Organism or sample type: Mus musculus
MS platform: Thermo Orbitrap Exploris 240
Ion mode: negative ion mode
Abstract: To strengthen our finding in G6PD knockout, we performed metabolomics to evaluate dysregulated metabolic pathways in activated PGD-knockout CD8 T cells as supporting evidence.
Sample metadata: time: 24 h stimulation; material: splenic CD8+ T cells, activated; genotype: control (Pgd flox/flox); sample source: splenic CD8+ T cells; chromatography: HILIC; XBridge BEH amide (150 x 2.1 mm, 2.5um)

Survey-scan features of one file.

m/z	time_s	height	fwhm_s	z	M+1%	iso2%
87.010	237	1.3e5	4	-	-	-
116.935	237	1.2e5	34	-	-	-
305.097	237	1.2e5	6	-	-	-
482.175	237	1.2e5	4	-	-	-
87.010	237	1.1e5	4	-	-	-
365.099	237	1.1e5	4	-	-	-
216.106	237	1.1e5	4	1	22	-
227.129	237	1.1e5	4	-	-	-
195.079	237	1.0e5	4	-	-	-
227.165	237	9.4e4	4	-	-	-
127.076	237	9.3e4	5	-	-	-
370.106	237	8.9e4	6	-	-	-
337.239	237	8.8e4	5	-	-	-
359.221	237	8.5e4	3	-	-	-
178.047	237	8.5e4	7	-	-	-
287.086	237	8.2e4	4	-	-	-
283.192	237	8.2e4	4	-	-	-
359.545	237	8.2e4	5	2	42	-
141.092	237	7.9e4	4	-	-	-
158.127	237	7.7e4	5	-	-	-
361.237	237	7.6e4	4	-	-	-
153.056	237	7.6e4	4	-	-	-
370.127	237	7.6e4	4	-	-	-
163.040	237	7.5e4	4	-	-	-
335.152	237	7.5e4	4	-	-	-
163.076	237	7.1e4	4	-	-	-
255.631	237	6.6e4	4	-	-	-
87.007	237	6.4e4	9	-	-	-
235.181	237	6.3e4	5	-	-	-
230.122	237	6.1e4	6	-	-	-
329.095	237	5.9e4	4	-	-	-
172.044	237	5.8e4	4	-	-	-
169.123	237	5.7e4	5	-	-	-
321.092	237	5.5e4	5	-	-	-
105.071	237	5.4e4	4	-	-	-
319.228	237	5.4e4	6	-	-	-
369.144	237	5.3e4	6	-	-	-
215.093	237	5.3e4	5	-	-	-
280.992	237	5.2e4	5	-	-	-
182.046	237	5.2e4	4	-	-	-
321.244	237	4.9e4	4	-	-	-
190.051	237	4.8e4	5	-	-	-
257.212	237	4.8e4	4	-	-	-
277.130	237	4.5e4	7	-	-	-
215.082	237	4.5e4	4	-	-	-
518.152	237	4.0e4	4	-	-	-
281.001	237	4.0e4	4	-	-	-
172.040	237	3.9e4	5	-	-	-
83.025	237	3.8e4	54	-	-	-
225.150	237	3.7e4	4	-	-	-
257.176	237	3.6e4	5	-	-	-
191.108	237	3.5e4	4	-	-	-
766.540	238	6.5e5	4	1	51	11
204.067	238	6.4e5	4	1	9	-
117.056	238	5.9e5	4	-	-	-
233.093	238	5.5e5	4	1	14	-
764.525	238	5.0e5	4	1	50	-
200.075	238	4.8e5	4	-	-	-
267.091	238	4.7e5	4	-	-	-
738.509	238	3.9e5	4	1	44	-
722.514	238	3.9e5	4	1	53	19
333.593	238	3.9e5	5	-	-	-
131.071	238	3.8e5	4	-	-	-
762.509	238	3.3e5	4	1	43	-
323.107	238	3.0e5	4	1	15	-
202.079	238	2.8e5	5	-	-	-
746.514	238	2.4e5	4	1	41	-
748.530	238	2.4e5	4	1	40	-
171.103	238	2.2e5	4	-	-	-
215.015	238	2.1e5	4	-	-	-
76.779	238	2.1e5	3	-	-	-
790.541	238	2.1e5	3	1	47	-
320.102	238	2.1e5	4	2	20	-
407.632	238	2.0e5	5	2	58	-
313.239	238	2.0e5	4	-	-	-
217.042	238	1.9e5	4	-	-	-
91.055	238	1.8e5	4	-	-	-
185.118	238	1.8e5	4	-	-	-
187.098	238	1.8e5	4	-	-	-
173.118	238	1.7e5	4	-	-	-
750.546	238	1.6e5	4	1	52	-
788.524	238	1.6e5	4	1	39	-
199.134	238	1.5e5	4	-	-	-
315.254	238	1.3e5	4	-	-	-
347.080	238	1.3e5	18	-	-	-
377.232	238	1.3e5	4	-	-	-
740.526	238	1.2e5	4	-	-	-
285.207	238	1.2e5	4	-	-	-
353.232	238	1.1e5	4	-	-	-
189.079	238	1.1e5	4	-	-	-
201.113	238	1.1e5	4	-	-	-
145.087	238	9.9e4	4	-	-	-
213.077	238	9.8e4	5	-	-	-
159.103	238	9.7e4	4	-	-	-
194.046	238	9.2e4	4	-	-	-
243.196	238	9.2e4	5	-	-	-
187.134	238	9.0e4	5	-	-	-
432.311	238	8.0e4	4	-	-	-
215.165	238	7.9e4	4	-	-	-
351.216	238	7.9e4	4	-	-	-
217.012	238	7.6e4	6	-	-	-
667.191	238	7.6e4	5	1	32	-
179.038	238	7.3e4	5	-	-	-
211.134	238	7.2e4	5	-	-	-
259.119	238	7.1e4	5	-	-	-
379.248	238	7.1e4	4	-	-	-
349.085	238	6.8e4	4	-	-	-
161.082	238	6.5e4	3	-	-	-
359.082	238	6.4e4	4	-	-	-
209.045	238	6.1e4	3	-	-	-
774.546	238	6.0e4	4	-	-	-
243.124	238	6.0e4	5	-	-	-
147.045	238	5.8e4	5	-	-	-
171.066	238	5.7e4	6	-	-	-
736.493	238	5.7e4	4	-	-	-
157.992	238	5.6e4	4	-	-	-
173.082	238	5.5e4	4	-	-	-
772.529	238	5.5e4	3	-	-	-
236.093	238	5.5e4	3	-	-	-
211.098	238	5.5e4	3	-	-	-
177.023	238	5.4e4	5	-	-	-
205.054	238	5.4e4	5	-	-	-
199.098	238	5.3e4	4	-	-	-
155.071	238	5.3e4	5	-	-	-
273.124	238	5.3e4	3	-	-	-
175.098	238	5.0e4	6	-	-	-
329.234	238	4.7e4	3	-	-	-
170.082	238	4.7e4	5	-	-	-
76.778	238	4.6e4	4	-	-	-
239.129	238	4.6e4	5	-	-	-
287.223	238	4.5e4	4	-	-	-
151.040	238	4.5e4	6	-	-	-
185.045	238	4.4e4	5	-	-	-
169.087	238	4.4e4	5	-	-	-
128.035	238	4.4e4	6	-	-	-
209.082	238	4.3e4	4	-	-	-
215.129	238	4.3e4	5	-	-	-
159.066	238	4.1e4	3	-	-	-
209.093	238	4.1e4	5	-	-	-
201.150	238	4.0e4	4	-	-	-
188.035	238	3.9e4	4	-	-	-
496.273	238	3.8e4	4	-	-	-
157.051	238	3.8e4	6	-	-	-
157.087	238	3.8e4	6	-	-	-
85.773	238	3.5e4	4	-	-	-
842.556	239	3.8e5	4	1	40	-
160.044	239	2.5e5	4	1	14	-
95.025	239	2.4e5	4	-	-	-
98.025	239	2.2e5	4	-	-	-
870.587	239	2.1e5	4	-	-	-
844.570	239	2.0e5	5	1	42	-
868.571	239	2.0e5	4	-	-	-
176.039	239	1.3e5	5	-	-	-
816.533	239	1.2e5	4	1	51	-
846.588	239	9.7e4	11	1	52	-
301.015	239	9.0e4	3	-	-	-
866.556	239	8.9e4	4	-	-	-
742.541	239	8.6e4	4	-	-	-
74.025	239	6.5e4	5	-	-	-
714.509	239	6.2e4	4	-	-	-
716.525	239	5.4e4	6	1	57	-
467.063	239	5.0e4	3	-	-	-
283.119	239	4.8e4	5	-	-	-
872.601	239	4.5e4	3	-	-	-
375.032	239	4.5e4	3	-	-	-
71.014	239	4.2e4	6	-	-	-
70.946	240	2.2e5	5	-	-	-
818.555	240	1.9e5	8	1	49	-
297.135	240	1.7e5	6	1	13	-
333.111	240	1.2e5	5	-	-	-
335.108	240	3.7e4	8	-	-	-
158.082	241	5.1e4	25	-	-	-
357.154	241	4.5e4	5	-	-	-
125.900	242	3.4e5	17	-	-	-
796.546	242	4.1e4	12	1	58	-
792.540	243	3.4e5	7	1	41	-
818.593	243	8.6e4	12	1	53	17
790.561	243	8.0e4	8	1	47	-
806.556	243	4.2e4	10	1	37	-
167.837	244	7.2e5	6	-	-	-
123.902	244	6.2e5	15	-	-	-
764.507	244	5.2e4	7	1	46	-
224.068	244	3.5e4	18	-	-	-
820.572	245	3.9e5	12	1	47	18
766.523	245	2.7e5	10	1	42	-
794.550	245	2.2e5	13	1	47	12
740.501	245	1.1e5	11	1	48	25
764.545	245	7.1e4	10	1	51	-
768.532	246	1.2e5	11	1	33	19
74.962	246	7.3e4	31	-	-	-
365.070	247	1.7e5	26	1	18	35
615.232	247	1.3e5	8	1	35	-
370.107	247	5.7e4	11	-	-	-
121.041	248	5.2e5	7	1	5	-
136.892	248	3.8e5	12	-	-	-
135.895	248	1.3e5	57	-	-	-
155.002	248	1.1e5	143	-	-	-
883.535	248	8.6e4	8	1	49	-
810.530	248	5.9e4	7	1	49	-
836.546	248	5.1e4	8	1	42	-
